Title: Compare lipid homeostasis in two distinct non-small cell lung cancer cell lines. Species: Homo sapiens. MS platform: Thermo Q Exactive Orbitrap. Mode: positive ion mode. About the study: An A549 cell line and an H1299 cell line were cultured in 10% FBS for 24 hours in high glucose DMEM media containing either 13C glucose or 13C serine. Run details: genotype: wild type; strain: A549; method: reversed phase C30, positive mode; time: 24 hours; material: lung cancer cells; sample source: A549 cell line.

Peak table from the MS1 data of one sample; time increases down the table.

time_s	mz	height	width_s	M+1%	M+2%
1510	715.6340	2.3e5	9	-	-
1510	851.6207	2.2e5	7	-	-
1511	925.8754	2.8e5	10	64	-
1511	865.8350	2.5e5	9	-	-
1511	309.2268	2.4e5	6	-	-
1511	674.5052	2.3e5	18	-	-
1511	390.0680	2.3e5	63	-	-
1511	673.5287	2.2e5	8	-	-
1512	921.8579	3.7e5	12	-	-
1514	996.9166	3.0e5	11	-	-
1515	710.5180	2.5e5	10	-	-
1515	919.8818	2.2e5	9	-	-
1515	988.8998	2.0e5	13	-	-
1516	895.8416	5.0e5	6	55	80
1516	799.7393	3.4e5	24	-	-
1516	1027.9605	2.3e5	12	-	-
1516	478.4022	2.3e5	18	-	-
1516	892.8337	2.2e5	4	-	-
1516	566.0859	2.0e5	12	-	-
1516	646.6318	3.8e5	16	-	-
1516	905.8763	3.4e5	5	83	64
1517	903.8689	2.9e5	9	74	-
1517	1252.1425	2.4e5	12	-	-
1517	1009.9681	2.1e5	6	-	-
1518	679.5752	2.0e5	26	-	-
1520	566.5502	3.1e5	9	-	-
1520	405.2268	2.1e5	71	-	-
1523	694.6499	2.6e5	5	-	-
1523	1000.8733	2.3e5	27	-	-
1525	1014.9457	3.3e5	32	-	-
1525	540.5350	2.5e5	5	-	-
1525	998.9252	2.1e5	10	-	-
1526	958.8798	4.2e5	15	96	-
1526	962.7351	2.9e5	31	-	-
1526	315.2527	2.0e5	21	-	-
1527	990.9183	3.3e5	15	-	-
1527	993.9289	2.9e5	19	-	-
1527	452.2431	2.5e5	33	-	-
1527	609.5933	2.4e5	19	-	-
1527	786.7081	2.1e5	7	-	-
1528	961.8903	6.5e5	15	-	-
1528	962.8946	6.3e5	15	-	-
1528	921.7004	2.0e5	13	-	-
1528	991.9226	3.8e5	15	-	-
1529	960.8898	4.3e5	15	-	-
1529	973.9339	4.2e5	14	73	-
1529	690.6407	2.1e5	4	-	-
1529	716.6358	2.0e5	20	-	-
1530	975.9438	6.6e5	9	-	-
1530	811.7029	4.6e5	8	-	-
1530	1251.1394	4.0e5	11	-	-
1530	970.9290	2.5e5	11	-	-
1530	1246.1626	2.5e5	18	-	-
1530	577.9489	2.4e5	8	-	-
1530	988.9101	2.2e5	15	-	-
1531	936.8788	1.1e6	11	-	-
1531	932.8647	8.9e5	9	63	-
1532	945.9097	1.1e6	11	-	-
1532	1057.9673	3.2e5	45	-	-
1532	816.7185	3.1e5	51	-	-
1532	1008.9640	2.8e5	112	65	-
1532	847.6543	2.6e5	20	-	-
1532	1039.9333	2.5e5	9	-	-
1532	673.5292	2.5e5	22	-	-
1532	969.9283	2.3e5	5	-	-
1533	966.9125	7.8e5	15	-	-
1533	971.9285	5.1e5	9	74	-
1533	977.9494	3.1e5	13	80	-
1533	992.9261	3.0e5	12	-	-
1533	653.6208	2.2e5	4	-	-
1533	997.9437	2.0e5	20	-	-
1533	436.3419	7.5e5	76	-	-
1533	432.2741	5.8e5	92	-	-
1533	989.9140	4.1e5	17	-	-
1533	715.6341	3.2e5	9	-	-
1533	718.6456	2.6e5	19	-	-
1533	773.7310	2.1e5	4	-	-
1533	696.6478	2.0e5	23	-	-
1533	724.7289	2.0e5	13	-	-
1533	781.6925	2.0e5	9	-	-
1533	427.2090	2.0e5	34	-	-
1534	941.8968	7.5e5	11	80	-
1534	558.4209	3.0e5	15	-	-
1534	732.5470	2.5e5	32	-	-
1534	606.4682	2.4e5	8	-	-
1534	695.6935	2.1e5	21	-	-
1534	408.3106	2.0e5	65	-	-
1535	506.3476	1.3e6	413	-	-
1535	946.9131	8.7e5	10	-	-
1535	943.9029	8.6e5	11	90	-
1535	934.8739	7.3e5	10	-	-
1535	952.9368	6.3e5	8	67	56
1535	976.9470	3.9e5	12	-	-
1535	955.9467	3.4e5	14	90	-
1535	390.0680	2.3e5	31	-	-
1535	994.9337	2.1e5	15	-	-
1535	860.6879	2.0e5	5	-	-
1536	957.9535	3.9e5	11	66	98
1536	743.7206	2.4e5	62	-	-
1536	961.9678	2.1e5	9	-	-
1537	925.9149	1.2e6	10	55	80
1537	916.8823	1.1e6	7	-	-
1537	906.8485	1.1e6	7	77	-
1537	915.8790	1.1e6	8	-	-
1537	929.9288	8.4e5	9	57	74
1537	933.9423	5.0e5	12	-	-
1539	801.7266	3.6e5	21	-	-
1539	697.5884	2.2e5	70	-	-
1539	934.9462	2.7e5	10	-	-
1541	935.9496	3.6e5	11	-	-
1542	996.9420	2.0e5	9	-	-
1543	899.8973	9.4e5	8	88	94
1543	908.8592	7.7e5	14	-	-
1543	887.8564	5.3e5	6	-	-
1543	802.7027	2.1e5	6	-	-
1543	326.3133	2.0e5	9	-	-
1544	883.8427	1.4e6	5	47	70
1544	895.8842	1.3e6	6	64	71
1544	891.8700	1.2e6	7	74	94
1544	903.9112	9.8e5	7	53	88
1544	889.8631	6.7e5	6	79	-
1544	907.9242	5.7e5	6	63	71
1544	888.8592	5.4e5	6	-	-
1544	913.9436	3.7e5	5	-	-
1544	915.9499	3.3e5	5	-	-
1544	773.7311	2.9e5	40	-	-
1544	936.9541	2.4e5	10	90	-
1544	757.6977	2.3e5	6	-	-
1544	399.1778	2.1e5	51	-	-
1544	606.4681	2.0e5	5	-	-
1545	1064.9432	2.3e5	10	-	-
1545	786.7447	3.0e5	42	-	-
1545	1069.9618	2.7e5	12	82	-
1547	1065.9448	4.4e5	7	59	66
1547	1000.8734	2.8e5	44	-	-
1547	664.5104	2.0e5	12	-	-
1548	772.6902	5.5e5	10	57	-
1548	1041.9336	3.6e5	9	-	-
1548	1045.9529	2.2e5	9	-	-
1548	479.3197	2.1e5	54	-	-
1548	851.6216	2.1e5	15	-	-
1551	797.6886	4.8e5	3	-	-
1551	726.6864	4.6e5	42	-	-
1551	577.4478	3.8e5	5	-	-
1551	789.6130	2.9e5	25	-	-
1551	674.5046	2.5e5	7	-	-
1551	643.6045	2.4e5	44	-	-
1551	792.7380	2.4e5	6	-	-
1551	763.7040	2.1e5	11	-	-
1551	781.6928	2.1e5	14	-	-
1554	646.6333	3.1e5	20	-	-
1554	755.7418	2.5e5	17	-	-
1554	478.4024	2.0e5	16	-	-
1554	1246.1614	2.0e5	9	-	-
1555	466.2588	7.8e5	116	-	-
1555	461.1936	2.4e5	79	-	-
1555	998.9227	2.4e5	10	-	-
1556	404.3522	2.5e5	38	-	-
1556	802.7025	2.3e5	17	-	-
1557	813.7173	2.3e5	12	-	-
1557	791.7354	2.3e5	14	-	-
1557	548.9283	2.3e5	20	-	-
1557	739.7448	2.1e5	7	-	-
1557	734.6958	2.0e5	39	-	-
1558	1039.9315	3.2e5	17	72	-
1558	1037.9238	2.8e5	22	76	-
1558	606.4681	2.6e5	7	54	-
1558	554.3481	2.4e5	22	-	-
1558	440.3576	2.4e5	8	-	-
1558	441.2975	2.0e5	12	-	-
1558	452.2432	2.0e5	27	-	-
1559	539.3120	2.4e5	9	-	-
1559	408.3105	2.3e5	20	-	-
1559	674.5912	2.2e5	22	-	-
1560	465.3767	1.1e6	683	-	-
1561	1043.9531	7.4e5	45	-	-
1561	673.5290	2.6e5	13	-	-
1561	1045.9563	2.4e5	10	-	-
1561	757.6989	2.4e5	16	-	-
1561	1026.9576	2.3e5	10	-	-
1561	509.4749	2.1e5	26	-	-
1562	1016.9309	2.7e5	9	-	-
1562	801.7257	2.6e5	19	-	-
1562	696.6483	2.0e5	7	-	-
1563	830.7707	2.7e5	79	-	-
1563	715.6331	2.6e5	13	-	-
1563	694.4962	2.1e5	38	-	-
1563	788.7229	2.2e5	26	-	-
1567	797.7236	3.5e5	14	-	-
1567	1021.9611	3.2e5	9	-	-
1567	490.3847	2.8e5	14	-	-
1567	813.7163	2.3e5	27	-	-
1567	722.5267	2.2e5	9	-	-
1567	763.7035	2.2e5	9	-	-
1568	992.9318	7.0e5	15	-	-
1568	1246.1617	2.0e5	13	97	-
1569	479.3197	2.8e5	16	-	-
1569	467.2622	2.6e5	115	-	-
1569	993.9360	7.5e5	12	61	-
1569	1019.9528	3.8e5	12	-	-
